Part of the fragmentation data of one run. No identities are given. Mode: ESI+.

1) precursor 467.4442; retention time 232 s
big peaks, 50-100% | 423.158
small peaks, 0-15% | 448.263 349.929 155.099 432.063 283.080 403.030 379.175 331.116 424.213 247.057 405.205 401.428 368.452

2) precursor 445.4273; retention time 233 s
big peaks, 50-100% | 133.097 357.167 401.161
mid-size peaks, 15-50% | 189.019 145.078 251.094 177.069 295.114 215.096 339.098 239.140 207.092 195.065
small peaks, 0-15% | 163.053

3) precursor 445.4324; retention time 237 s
big peaks, 50-100% | 133.067 357.145 401.199 188.987 251.073 177.094 339.149 195.064
mid-size peaks, 15-50% | 239.085 145.066 215.065 207.038 295.093 427.242

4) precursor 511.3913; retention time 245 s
big peaks, 50-100% | 467.179
mid-size peaks, 15-50% | 492.301 493.159 405.127
small peaks, 0-15% | 379.173 468.239 215.076 423.173 317.053 490.930 491.167 449.108 446.837 361.246

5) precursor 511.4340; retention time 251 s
big peaks, 50-100% | 467.208
mid-size peaks, 15-50% | 423.208 405.108
small peaks, 0-15% | 493.284 485.147 362.135 215.116 380.084 449.182 291.053 492.082 305.053 317.146 359.928

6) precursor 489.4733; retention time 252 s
big peaks, 50-100% | 177.112 445.234 401.209 295.116 283.123 251.120 239.103
mid-size peaks, 15-50% | 145.074 221.083 383.197 195.055 215.171 471.218 296.255

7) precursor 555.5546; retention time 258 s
big peaks, 50-100% | 511.226 467.252
mid-size peaks, 15-50% | 450.238 494.253 405.150
small peaks, 0-15% | 493.347 538.242 449.210 423.177 512.210 537.258 392.241 468.272 243.022

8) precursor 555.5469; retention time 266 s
big peaks, 50-100% | 511.260
mid-size peaks, 15-50% | 513.274 493.187 423.230 512.286 538.835 405.271 467.210 468.303 551.686 217.147 258.897
small peaks, 0-15% | 449.213 223.053

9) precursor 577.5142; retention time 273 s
big peaks, 50-100% | 177.109 383.129 239.078 215.130 221.137 283.237 489.162 533.291
mid-size peaks, 15-50% | 339.114 188.976 259.071 559.298 471.149 445.280

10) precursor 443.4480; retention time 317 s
big peaks, 50-100% | 133.098 177.047 433.238 421.713 399.213 427.257 425.972 258.010 195.075 381.081 425.025
mid-size peaks, 15-50% | 359.083 192.075 415.192

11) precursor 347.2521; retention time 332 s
big peaks, 50-100% | 201.000 169.002
mid-size peaks, 15-50% | 328.988
small peaks, 0-15% | 311.177 329.154 233.053 328.008 314.886 217.083 170.029 228.836 268.947 258.078 231.034

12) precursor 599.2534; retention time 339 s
big peaks, 50-100% | 555.115 580.278 581.025 557.585 467.220
mid-size peaks, 15-50% | 474.275 583.175 581.224 449.205 424.217 484.303 313.085 333.186 405.117

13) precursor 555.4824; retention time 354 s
big peaks, 50-100% | 535.999 536.995 511.141 504.975
mid-size peaks, 15-50% | 465.090 512.170 506.982 494.015 491.060 538.074 539.045 493.123 470.947 495.030

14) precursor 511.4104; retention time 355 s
big peaks, 50-100% | 493.096 495.196
mid-size peaks, 15-50% | 449.230 379.940 467.149 501.054 468.219 339.075 494.096 478.917 451.072 303.046 273.024 349.098

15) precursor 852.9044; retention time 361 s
big peaks, 50-100% | 706.426
mid-size peaks, 15-50% | 707.377 398.305
small peaks, 0-15% | 708.425 399.360 560.345 561.331 426.332 380.359

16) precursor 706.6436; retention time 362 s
big peaks, 50-100% | 560.346
mid-size peaks, 15-50% | 398.312 561.325
small peaks, 0-15% | 399.317 562.350 380.350 367.328

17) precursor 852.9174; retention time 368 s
big peaks, 50-100% | 706.447
mid-size peaks, 15-50% | 707.428 398.349
small peaks, 0-15% | 708.437 850.484 399.308 380.384 560.434 705.492 788.014 832.932

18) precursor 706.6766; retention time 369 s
big peaks, 50-100% | 560.365 385.005 398.327
mid-size peaks, 15-50% | 645.963 561.343 687.018 644.961 343.027 352.984
small peaks, 0-15% | 370.954 646.975 687.973 399.352 648.060

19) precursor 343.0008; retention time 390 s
big peaks, 50-100% | 323.204 325.031
mid-size peaks, 15-50% | 330.397 308.963 333.178
small peaks, 0-15% | 240.085 322.368 213.022 287.299 224.963 271.250 169.053 282.999 292.986

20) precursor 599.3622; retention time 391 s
big peaks, 50-100% | 555.276 310.994 580.180 537.201 581.157 580.862
mid-size peaks, 15-50% | 467.233 561.909 581.479 581.980 538.303 563.144 553.367 575.216

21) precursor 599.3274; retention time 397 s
big peaks, 50-100% | 555.139 580.098
mid-size peaks, 15-50% | 579.055 537.191 511.059 581.009 556.250 554.139 581.239 580.342 467.086 493.235 333.098 588.647

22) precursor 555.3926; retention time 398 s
big peaks, 50-100% | 511.196 536.187 537.028 491.049
mid-size peaks, 15-50% | 537.241 496.080 423.184 539.031 492.005 405.195 541.974 498.118 235.082 452.084

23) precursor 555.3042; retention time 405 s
big peaks, 50-100% | 536.070 511.154 491.026 495.273 538.074
mid-size peaks, 15-50% | 537.038 512.120 488.310 510.209 523.214 530.366 522.191 409.048 477.680

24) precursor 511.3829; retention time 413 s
big peaks, 50-100% | 493.131 467.155 492.286
mid-size peaks, 15-50% | 494.178 461.011 449.045 462.678 495.191 336.149 363.130 453.197 491.047 477.050 259.187

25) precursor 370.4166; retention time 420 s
big peaks, 50-100% | 350.962
mid-size peaks, 15-50% | 352.980
small peaks, 0-15% | 351.998 318.982 308.974 320.930 324.942 322.992 310.948 319.885 309.979 354.028

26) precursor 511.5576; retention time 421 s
big peaks, 50-100% | 454.080 398.022 370.977 334.116
mid-size peaks, 15-50% | 371.989 424.033 492.083 494.112 425.061 410.025 478.019 495.062 493.244 451.999

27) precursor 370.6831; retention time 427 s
big peaks, 50-100% | 350.950
mid-size peaks, 15-50% | 353.018 351.991 308.911
small peaks, 0-15% | 309.963 323.034 318.915 325.002 334.005 354.030 163.142 319.923 320.909 279.147

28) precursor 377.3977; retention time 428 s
big peaks, 50-100% | 341.000 359.069 284.866 361.181 318.991 282.116
mid-size peaks, 15-50% | 260.053 360.070 358.712 251.189 179.053 346.147 287.116 261.053

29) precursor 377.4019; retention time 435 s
big peaks, 50-100% | 359.149 358.229 251.154
mid-size peaks, 15-50% | 195.054 182.094 341.045 214.065 254.091 335.085 360.029 165.057 352.939 177.091 252.140

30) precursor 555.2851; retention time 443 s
big peaks, 50-100% | 536.186 511.266 535.232 537.244
mid-size peaks, 15-50% | 538.145 493.242 305.146 523.120 370.904 525.324 251.997 544.767 492.985 423.285

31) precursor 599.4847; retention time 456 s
big peaks, 50-100% | 289.171 555.298
mid-size peaks, 15-50% | 580.978 580.085 522.065 506.387 449.283 556.169 290.077 511.219 576.835 488.709 583.038 540.130

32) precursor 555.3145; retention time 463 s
big peaks, 50-100% | 289.072
mid-size peaks, 15-50% | 537.167 511.209
small peaks, 0-15% | 535.184 467.185 519.148 536.170 538.291 357.077 522.959 354.973 522.031 493.240 539.105

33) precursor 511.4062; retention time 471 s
big peaks, 50-100% | 492.167 493.158 494.284 467.094 492.952 405.163
mid-size peaks, 15-50% | 449.137 467.318 494.952 491.432 497.008 483.160 451.074 472.804

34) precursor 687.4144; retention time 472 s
big peaks, 50-100% | 658.016
mid-size peaks, 15-50% | 658.956
small peaks, 0-15% | 659.958 630.044 657.078 638.922 335.295 528.940 667.270 631.000

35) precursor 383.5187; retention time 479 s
big peaks, 50-100% | 364.996
mid-size peaks, 15-50% | 366.981 337.016 365.985 322.997
small peaks, 0-15% | 321.036 333.003 339.000 324.981 301.061 334.965 324.012 337.975 334.051

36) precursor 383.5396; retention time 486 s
big peaks, 50-100% | 364.971
mid-size peaks, 15-50% | 337.013 366.009 323.021
small peaks, 0-15% | 321.031 332.969 337.976 339.023 367.071 366.864 301.054 322.021 334.973

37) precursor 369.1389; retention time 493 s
big peaks, 50-100% | 351.172 308.967 350.082
mid-size peaks, 15-50% | 253.968 349.313 357.954 309.928
small peaks, 0-15% | 354.741 223.971 220.991 352.209 348.966 348.041 260.960

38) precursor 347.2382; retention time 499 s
big peaks, 50-100% | 333.013 315.009
mid-size peaks, 15-50% | 334.019
small peaks, 0-15% | 316.009 299.089 247.046 287.028

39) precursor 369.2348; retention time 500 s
big peaks, 50-100% | 351.165 349.198 339.022
mid-size peaks, 15-50% | 350.156 277.214 323.038 295.355 335.016 308.981 259.132 149.108 157.139 231.177 348.038

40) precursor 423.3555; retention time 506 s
big peaks, 50-100% | 405.233
mid-size peaks, 15-50% | 390.098 406.202 251.091 387.214 404.197 335.105 313.023 363.898 173.108 283.113 415.676 382.934 396.959

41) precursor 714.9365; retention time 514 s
big peaks, 50-100% | 369.037
mid-size peaks, 15-50% | 678.316
small peaks, 0-15% | 679.338 641.221 697.256 694.994 696.389 369.988 698.271 695.300 668.092 695.912 670.354 650.693

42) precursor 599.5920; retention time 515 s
big peaks, 50-100% | 555.254 581.164
mid-size peaks, 15-50% | 569.028 588.459 583.159 277.094 567.012 556.266 511.212 493.284 580.280 582.118 467.245 537.148

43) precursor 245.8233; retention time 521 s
big peaks, 50-100% | 203.034 221.010
mid-size peaks, 15-50% | 174.082 217.098
small peaks, 0-15% | 177.036 120.100 204.072 107.118 135.055 175.059 189.155 209.003 227.109 222.045

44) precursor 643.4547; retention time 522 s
big peaks, 50-100% | 607.039 583.019 598.927 624.979 513.044 353.054 607.733
mid-size peaks, 15-50% | 599.241 626.143 625.269 624.350 581.035 579.183 317.026

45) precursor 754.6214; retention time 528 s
big peaks, 50-100% | 725.905
mid-size peaks, 15-50% | 727.903 726.894
small peaks, 0-15% | 722.886 699.934 698.895 697.910 678.832 723.864 707.892 706.865

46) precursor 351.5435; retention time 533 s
big peaks, 50-100% | 322.983 318.965 263.003
mid-size peaks, 15-50% | 291.013 307.000 324.979 264.995 323.976
small peaks, 0-15% | 319.969 320.925 308.914 264.011 291.949 292.932

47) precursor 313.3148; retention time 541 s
big peaks, 50-100% | 295.135 204.931 232.000 199.037
mid-size peaks, 15-50% | 222.957 294.123 260.957 231.013 293.150 267.209
small peaks, 0-15% | 219.084 270.242 232.994 138.053

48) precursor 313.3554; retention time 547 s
big peaks, 50-100% | 204.974 293.207
mid-size peaks, 15-50% | 295.122 231.987 268.021 199.050 278.157 223.805
small peaks, 0-15% | 303.932 244.053 232.963 171.119 297.125 277.115

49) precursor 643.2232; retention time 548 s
big peaks, 50-100% | 623.186 624.197 599.058 556.228 625.187
mid-size peaks, 15-50% | 626.164 581.120 423.225 611.110 413.229 313.069 598.206 557.226 641.155

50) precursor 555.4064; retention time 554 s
big peaks, 50-100% | 511.217 538.240 509.995
mid-size peaks, 15-50% | 537.156 539.094 347.147 509.080 493.166 536.250 402.197 469.142 278.209 305.128 519.289

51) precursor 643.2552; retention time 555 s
big peaks, 50-100% | 623.087 624.328 625.236 599.281
mid-size peaks, 15-50% | 556.216 555.182 623.347 493.418 607.147 611.233 625.976 511.347 351.101 621.608

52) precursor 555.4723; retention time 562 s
big peaks, 50-100% | 537.229 511.222 536.208
mid-size peaks, 15-50% | 317.124 539.084 493.256 423.206 393.258 523.960 510.171 508.194 522.878 385.080 467.174

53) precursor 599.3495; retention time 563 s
big peaks, 50-100% | 581.180 567.079 580.225
mid-size peaks, 15-50% | 579.122 555.253 562.183 582.296 563.142 556.245 571.253 565.347 561.289 345.152 449.256

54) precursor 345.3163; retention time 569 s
big peaks, 50-100% | 313.111
mid-size peaks, 15-50% | 259.055 301.125
small peaks, 0-15% | 264.065 314.123 295.071 302.028 327.044 269.146 269.991 302.210 295.960 199.041

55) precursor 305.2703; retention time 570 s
big peaks, 50-100% | 235.058 127.073 205.050
mid-size peaks, 15-50% | 223.049 273.181 186.993 203.079
small peaks, 0-15% | 177.100 287.154 235.984 178.017 227.047 206.071 109.139

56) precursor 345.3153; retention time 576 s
big peaks, 50-100% | 313.110
mid-size peaks, 15-50% | 301.113 259.030
small peaks, 0-15% | 314.129 295.091 264.064 302.131 327.075 269.140 240.257 325.201 260.094 328.113 241.229

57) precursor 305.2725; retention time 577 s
big peaks, 50-100% | 205.026 127.084 223.001 273.100
mid-size peaks, 15-50% | 177.070 235.029 212.249 245.107
small peaks, 0-15% | 203.052 149.074 101.119 206.051 217.094 277.156

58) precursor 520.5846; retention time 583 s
big peaks, 50-100% | 184.008 502.247
mid-size peaks, 15-50% | 503.276
small peaks, 0-15% | 185.017 504.359 502.472 421.059 186.077 432.022

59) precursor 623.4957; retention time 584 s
big peaks, 50-100% | 423.171 569.198 551.203 495.203
mid-size peaks, 15-50% | 477.233 369.129 552.160 570.273 424.202
small peaks, 0-15% | 441.158 605.183 604.325 480.011 442.109

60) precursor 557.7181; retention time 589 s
big peaks, 50-100% | 521.427 539.377
mid-size peaks, 15-50% | 524.028 415.330 540.368 473.353 405.279 401.329 522.451 459.281 410.215 503.456 293.216 159.126

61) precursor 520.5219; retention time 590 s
big peaks, 50-100% | 502.310
mid-size peaks, 15-50% | 503.299 184.043
small peaks, 0-15% | 504.293 185.081

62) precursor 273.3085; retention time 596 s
big peaks, 50-100% | 203.064
mid-size peaks, 15-50% | 221.015 231.117 177.098 255.091
small peaks, 0-15% | 245.134 189.054 107.091 227.123 204.043 221.951 175.024 218.967 217.050

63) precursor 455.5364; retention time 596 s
big peaks, 50-100% | 247.192 273.111
mid-size peaks, 15-50% | 203.032 274.132 433.163 248.099 433.670 177.173 291.136 292.070
small peaks, 0-15% | 231.064 248.285 221.032 290.889

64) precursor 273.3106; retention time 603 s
big peaks, 50-100% | 203.030
mid-size peaks, 15-50% | 221.017 177.083 231.109 255.092
small peaks, 0-15% | 189.090 107.116 245.140 227.095 204.051 219.079 217.047 213.072 175.036

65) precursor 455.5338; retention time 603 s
big peaks, 50-100% | 247.167 273.115
mid-size peaks, 15-50% | 203.063 433.207 275.172 177.085 434.221 248.201
small peaks, 0-15% | 249.143 433.708 291.127 437.236 434.704 435.234

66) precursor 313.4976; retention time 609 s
big peaks, 50-100% | 232.019
mid-size peaks, 15-50% | 295.019
small peaks, 0-15% | 295.245 233.061 196.164 293.144 199.085 296.103 294.210 269.051 276.053 290.022 279.180 231.084

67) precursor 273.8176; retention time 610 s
big peaks, 50-100% | 202.995
mid-size peaks, 15-50% | 221.020 231.080 177.102 255.093 245.053
small peaks, 0-15% | 107.131 203.971 227.068 189.016 219.136 217.083 256.083 181.066

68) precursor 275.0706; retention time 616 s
big peaks, 50-100% | 202.996 177.054
mid-size peaks, 15-50% | 257.111 221.020 255.104 231.097 189.059
small peaks, 0-15% | 204.049 256.172 245.077 247.048 144.084 232.114 183.009

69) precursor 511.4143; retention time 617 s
big peaks, 50-100% | 481.172 377.320 467.216
mid-size peaks, 15-50% | 495.043 449.120 465.085 313.163 476.998 468.177
small peaks, 0-15% | 378.270 466.086 255.024 469.239 479.223

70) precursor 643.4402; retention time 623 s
big peaks, 50-100% | 625.234 624.167 599.252
mid-size peaks, 15-50% | 563.390 581.280 600.231 348.107 351.197 555.255 623.237 564.195 626.144 598.147 511.048

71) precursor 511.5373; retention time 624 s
big peaks, 50-100% | 377.291
mid-size peaks, 15-50% | 378.306 467.243 313.136 493.156
small peaks, 0-15% | 329.004 469.157 495.217 451.152 475.118 331.061 425.245 494.223 492.247

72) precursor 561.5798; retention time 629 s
big peaks, 50-100% | 525.428 529.071 543.434 431.418 511.067
mid-size peaks, 15-50% | 417.417 543.067 526.486 413.306 301.233 529.916 433.458 517.165 432.451

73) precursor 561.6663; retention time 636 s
big peaks, 50-100% | 543.218
mid-size peaks, 15-50% | 525.331 385.135 544.180 545.164 542.196 529.132 511.107 500.246 543.479 544.449 433.445 533.275 499.136

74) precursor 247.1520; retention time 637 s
big peaks, 50-100% | 219.145
mid-size peaks, 15-50% | 205.085 179.069 177.046
small peaks, 0-15% | 149.100 139.062 187.087 151.102 229.157 159.082 109.103 201.148 217.085 135.133

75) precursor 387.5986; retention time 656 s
big peaks, 50-100% | 325.319 341.006
mid-size peaks, 15-50% | 369.096 343.098 305.075 307.137 326.353 370.092
small peaks, 0-15% | 344.064 341.980 275.091 345.189 330.896 368.067

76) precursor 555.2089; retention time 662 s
big peaks, 50-100% | 375.268 371.228
mid-size peaks, 15-50% | 535.201 511.193 376.261 537.064 538.138
small peaks, 0-15% | 468.166 537.336 519.214 510.104 536.092 393.297 407.162

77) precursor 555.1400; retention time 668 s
big peaks, 50-100% | 429.301 537.106 535.247 371.219
mid-size peaks, 15-50% | 511.161 510.067 375.335 437.134 536.252 403.152 430.309 538.121 517.194 393.150

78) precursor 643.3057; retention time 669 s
big peaks, 50-100% | 599.254 625.115 624.243 597.078 556.257
mid-size peaks, 15-50% | 603.071 597.279 627.393 623.071 557.321 537.176 425.244 449.253 493.193

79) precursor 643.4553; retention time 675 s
big peaks, 50-100% | 627.345
mid-size peaks, 15-50% | 517.331 599.177 625.271 415.213 626.073 624.203
small peaks, 0-15% | 518.323 600.148 459.212 331.975 624.500 267.023 401.106

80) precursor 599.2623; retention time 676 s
big peaks, 50-100% | 583.358 553.142
mid-size peaks, 15-50% | 579.117 555.202 561.208 535.302 554.130 415.233 517.337 403.088 581.262 580.241 562.143
small peaks, 0-15% | 473.420

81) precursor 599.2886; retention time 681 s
big peaks, 50-100% | 581.183
mid-size peaks, 15-50% | 580.243 582.117 562.210 555.169 563.260 553.338 579.945 557.186 583.301 415.158
small peaks, 0-15% | 403.134 536.387 539.288

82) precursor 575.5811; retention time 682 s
big peaks, 50-100% | 531.224
mid-size peaks, 15-50% | 557.205 559.237 556.228 487.256 495.352 513.273 455.364 532.205 313.085 530.238 558.337 547.238 541.115

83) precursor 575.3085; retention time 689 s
big peaks, 50-100% | 531.220 529.246
mid-size peaks, 15-50% | 530.281 487.243 555.231 532.233 557.205 313.092 513.225
small peaks, 0-15% | 488.279 556.234 285.082 379.127 533.219

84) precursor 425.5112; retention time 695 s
big peaks, 50-100% | 313.114
mid-size peaks, 15-50% | 314.101 407.254
small peaks, 0-15% | 315.129 408.245 379.317

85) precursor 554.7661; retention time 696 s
big peaks, 50-100% | 535.168
mid-size peaks, 15-50% | 536.225 517.178
small peaks, 0-15% | 509.202 535.638 518.249 371.180 263.130 245.089 519.117 537.127 507.028 507.245 491.214

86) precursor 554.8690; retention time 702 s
big peaks, 50-100% | 535.235
mid-size peaks, 15-50% | 509.266 371.202 456.194 537.193 536.169 519.264 465.230 375.270 376.238 423.274
small peaks, 0-15% | 536.350 536.918 517.094

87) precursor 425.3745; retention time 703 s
big peaks, 50-100% | 313.098
mid-size peaks, 15-50% | 407.231 314.135
small peaks, 0-15% | 374.197 408.262 374.762 365.227 389.166 379.202 406.205 368.204

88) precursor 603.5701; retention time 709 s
big peaks, 50-100% | 559.245 313.103 515.272
mid-size peaks, 15-50% | 560.230 349.153 585.256 541.206 269.136 516.250
small peaks, 0-15% | 586.228 314.130 350.202 365.226 542.187

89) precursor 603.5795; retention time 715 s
big peaks, 50-100% | 559.239 515.307
mid-size peaks, 15-50% | 585.260 560.236 541.292 349.163 313.093 516.244
small peaks, 0-15% | 586.252 269.146 365.169 561.286 542.225 567.169

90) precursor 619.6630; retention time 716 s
big peaks, 50-100% | 575.156 601.366 313.224 359.929
mid-size peaks, 15-50% | 600.899 437.292 287.272 539.214 439.147 375.178 577.395 574.147 323.209 545.274

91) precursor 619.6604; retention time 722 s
big peaks, 50-100% | 575.229 601.198
mid-size peaks, 15-50% | 576.168 602.098 499.328 603.147 365.117 329.124 272.948 587.093
small peaks, 0-15% | 437.226 600.295 585.052 586.108

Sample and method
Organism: Fungi
MS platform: amaZon X
Preparation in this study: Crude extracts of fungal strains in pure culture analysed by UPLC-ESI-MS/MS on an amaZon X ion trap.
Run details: material: crude extract of pure fungal culture; setting: root endosphere isolate; method: UPLC-ESI-MS/MS, amaZon X
Dataset: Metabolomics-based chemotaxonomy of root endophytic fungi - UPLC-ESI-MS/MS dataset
